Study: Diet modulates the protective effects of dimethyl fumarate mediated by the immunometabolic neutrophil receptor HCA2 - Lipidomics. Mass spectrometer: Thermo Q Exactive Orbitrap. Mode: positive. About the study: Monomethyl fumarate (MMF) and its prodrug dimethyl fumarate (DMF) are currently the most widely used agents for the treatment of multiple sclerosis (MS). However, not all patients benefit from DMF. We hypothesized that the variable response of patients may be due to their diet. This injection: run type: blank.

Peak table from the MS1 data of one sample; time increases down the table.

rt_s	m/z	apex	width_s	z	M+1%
2124	1003.847	3.0e4	59	-	-
2124	638.559	2.7e4	136	-	-
2124	1142.804	2.5e4	47	-	-
2124	533.473	2.4e4	80	-	-
2124	806.840	1.9e4	12	-	-
2124	498.842	1.9e4	11	-	-
2124	494.851	1.7e4	12	-	-
2124	761.095	1.7e4	15	-	-
2126	979.805	2.5e4	16	-	-
2126	462.503	2.1e4	20	-	-
2126	508.866	1.9e4	11	-	-
2127	1721.957	2.7e4	20	-	-
2127	970.766	2.7e4	23	-	-
2127	911.813	1.8e4	12	-	-
2127	597.937	1.8e4	8	-	-
2128	1127.781	2.9e4	77	-	-
2128	975.818	1.9e4	15	-	-
2128	828.893	1.9e4	14	-	-
2128	1121.998	1.9e4	8	-	-
2130	488.956	3.3e4	868	-	-
2130	922.757	3.1e4	11	-	-
2130	954.837	2.9e4	60	-	-
2130	1063.779	2.4e4	45	-	-
2130	815.873	2.2e4	24	-	-
2130	744.852	2.2e4	56	-	-
2130	551.968	1.8e4	14	-	-
2131	1141.797	3.5e4	119	-	-
2131	832.870	3.4e4	347	-	-
2131	445.120	3.3e4	868	-	-
2131	805.840	3.3e4	209	-	-
2131	1342.782	2.7e4	16	-	-
2131	750.874	2.6e4	31	-	-
2131	722.863	2.4e4	19	-	-
2132	858.839	2.4e4	38	-	-
2132	850.786	2.3e4	12	-	-
2134	1062.803	2.4e4	9	-	-
2134	832.797	2.3e4	27	-	-
2134	651.667	2.2e4	44	-	-
2134	340.157	2.0e4	11	-	-
2134	795.848	1.7e4	11	-	-
2134	764.808	1.7e4	8	-	-
2135	966.829	2.3e4	8	-	-
2135	845.806	2.1e4	47	-	-
2135	1071.834	2.1e4	26	-	-
2135	1034.770	1.7e4	9	-	-
2137	1209.781	2.6e4	46	-	-
2137	686.202	2.6e4	105	-	-
2137	1020.797	2.3e4	15	-	-
2137	898.844	2.1e4	20	-	-
2137	469.329	1.8e4	16	-	-
2138	991.806	4.1e4	763	-	-
2138	1019.838	3.4e4	302	-	-
2138	490.870	2.7e4	98	-	-
2138	483.459	2.4e4	43	-	-
2138	582.497	2.4e4	114	-	-
2138	881.834	2.3e4	29	-	-
2138	525.470	2.2e4	18	-	-
2138	694.716	2.1e4	28	-	-
2138	1016.802	2.1e4	23	-	-
2139	607.509	2.7e4	48	-	-
2139	734.757	2.4e4	109	-	-
2139	833.869	2.2e4	16	-	-
2139	424.363	1.9e4	27	-	-
2139	628.375	1.9e4	9	-	-
2139	301.141	1.7e4	13	-	-
2141	533.454	2.3e4	65	-	-
2142	494.851	2.4e4	9	-	-
2142	323.987	2.3e4	51	-	-
2142	607.609	2.0e4	6	-	-
2142	496.421	1.9e4	41	-	-
2142	589.535	1.8e4	22	-	-
2142	722.747	1.7e4	38	-	-
2143	481.889	4.6e4	8	-	-
2143	604.554	2.6e4	88	-	-
2143	557.806	2.6e4	82	-	-
2143	512.893	2.4e4	26	-	-
2143	713.883	2.2e4	13	-	-
2143	760.221	2.1e4	24	-	-
2143	882.760	2.1e4	47	-	-
2143	1220.823	2.1e4	16	-	-
2143	727.862	1.9e4	10	-	-
2144	569.978	4.4e4	184	-	-
2144	545.869	3.1e4	23	-	-
2144	541.910	2.3e4	12	-	-
2144	1101.033	2.1e4	9	-	-
2144	562.574	1.9e4	12	-	-
2144	829.083	1.9e4	10	-	-
2146	638.653	3.3e4	298	-	-
2146	632.585	2.6e4	126	-	-
2146	901.808	2.6e4	9	-	-
2146	922.840	2.3e4	27	-	-
2146	850.785	2.3e4	9	-	-
2147	451.451	3.5e4	350	-	-
2147	1193.793	2.3e4	14	-	-
2147	832.798	2.0e4	9	-	-
2147	614.484	1.7e4	8	-	-
2148	935.732	3.4e4	264	-	-
2148	1318.739	3.1e4	10	-	-
2148	829.856	2.7e4	12	-	-
2148	790.852	2.1e4	16	-	-
2148	1104.747	2.0e4	17	-	-
2148	679.698	1.6e4	12	-	-
2150	496.491	4.4e4	241	-	-
2150	1062.800	2.8e4	53	-	-
2150	888.930	2.1e4	24	-	-
2150	498.843	1.8e4	17	-	-
2151	496.908	2.4e4	45	-	-
2151	1342.779	2.2e4	20	-	-
2151	597.937	2.1e4	31	-	-
2153	699.831	2.5e4	14	-	-
2153	1087.821	2.4e4	8	-	-
2153	645.859	2.4e4	22	-	-
2153	1139.815	2.3e4	13	-	-
2153	493.910	2.2e4	31	-	-
2153	551.968	1.8e4	10	-	-
2154	873.837	2.2e4	23	-	-
2154	482.405	2.0e4	31	-	-
2154	722.504	1.7e4	14	-	-
2155	678.628	4.5e4	627	-	-
2155	591.887	3.0e4	33	-	-
2155	1020.797	2.0e4	16	-	-
2157	706.726	3.4e4	316	-	-
2157	682.806	2.3e4	15	-	-
2157	1033.045	2.3e4	28	-	-
2157	846.813	2.2e4	22	-	-
2157	607.609	2.1e4	18	-	-
2157	900.800	2.1e4	11	-	-
2157	385.178	2.0e4	23	-	-
2157	919.817	1.9e4	13	-	-
2157	774.797	1.9e4	19	-	-
2157	421.329	1.8e4	13	-	-
2157	535.546	1.6e4	7	-	-
2158	451.433	4.4e4	544	-	-
2158	494.501	3.6e4	140	-	-
2158	715.676	2.8e4	202	-	-
2158	628.375	2.4e4	26	-	-
2158	979.805	2.1e4	26	-	-
2158	566.539	2.1e4	23	-	-
2158	448.916	2.0e4	22	-	-
2158	522.533	2.0e4	17	-	-
2160	547.489	3.7e4	559	-	-
2160	687.645	3.5e4	426	-	-
2160	624.236	2.9e4	272	-	-
2160	1034.770	2.5e4	18	-	-
2160	1130.786	2.4e4	23	-	-
2160	371.315	2.1e4	11	-	-
2160	1131.770	2.0e4	10	-	-
2160	901.807	2.0e4	10	-	-
2160	564.859	1.8e4	7	-	-
2160	340.157	1.8e4	10	-	-
2160	1084.787	1.7e4	12	-	-
2161	709.872	1.8e4	23	-	-
2161	602.934	1.8e4	11	-	-
2162	441.297	2.7e4	147	-	-
2162	494.851	2.0e4	13	-	-
2164	750.874	3.3e4	34	-	-
2164	541.910	2.2e4	18	-	-
2164	496.872	2.1e4	14	-	-
2165	409.367	2.6e4	123	-	-
2165	1071.826	2.3e4	9	-	-
2165	526.431	2.2e4	38	-	-
2165	666.591	1.9e4	22	-	-
2165	635.641	1.9e4	15	-	-
2165	526.909	1.8e4	13	-	-
2166	847.839	2.2e4	13	-	-
2166	1142.804	2.0e4	29	-	-
2166	930.776	2.0e4	6	-	-
2168	867.874	2.9e4	39	-	-
2168	935.860	2.7e4	19	-	-
2168	508.866	1.9e4	34	-	-
2169	406.441	3.4e4	503	-	-
2169	1318.740	2.8e4	10	-	-
2169	954.836	2.7e4	16	-	-
2169	829.855	2.5e4	43	-	-
2169	310.235	2.3e4	94	-	-
2169	916.960	2.1e4	18	-	-
2170	607.509	2.4e4	13	-	-
2170	643.528	2.1e4	7	-	-
2170	693.107	1.8e4	11	-	-
2170	301.141	1.7e4	10	-	-
2172	603.553	5.0e4	499	-	-
2172	479.465	4.8e4	622	-	-
2172	721.650	2.9e4	101	-	-
2172	507.515	2.8e4	226	-	-
2173	466.470	3.2e4	211	-	-
2173	477.858	2.8e4	14	-	-
2173	422.882	1.7e4	22	-	-
2174	604.621	4.8e4	262	-	-
2174	507.496	4.2e4	634	-	-
2174	472.961	2.9e4	841	-	-
2174	909.784	2.4e4	47	-	-
2176	922.757	3.0e4	59	-	-
2176	747.886	2.6e4	27	-	-
2176	845.805	2.3e4	30	-	-
2176	371.315	2.3e4	16	-	-
2176	1030.819	2.1e4	22	-	-
2176	624.930	1.9e4	30	-	-
2177	815.066	2.5e4	33	-	-
2178	951.042	3.1e4	51	-	-
2178	462.503	2.9e4	36	-	-
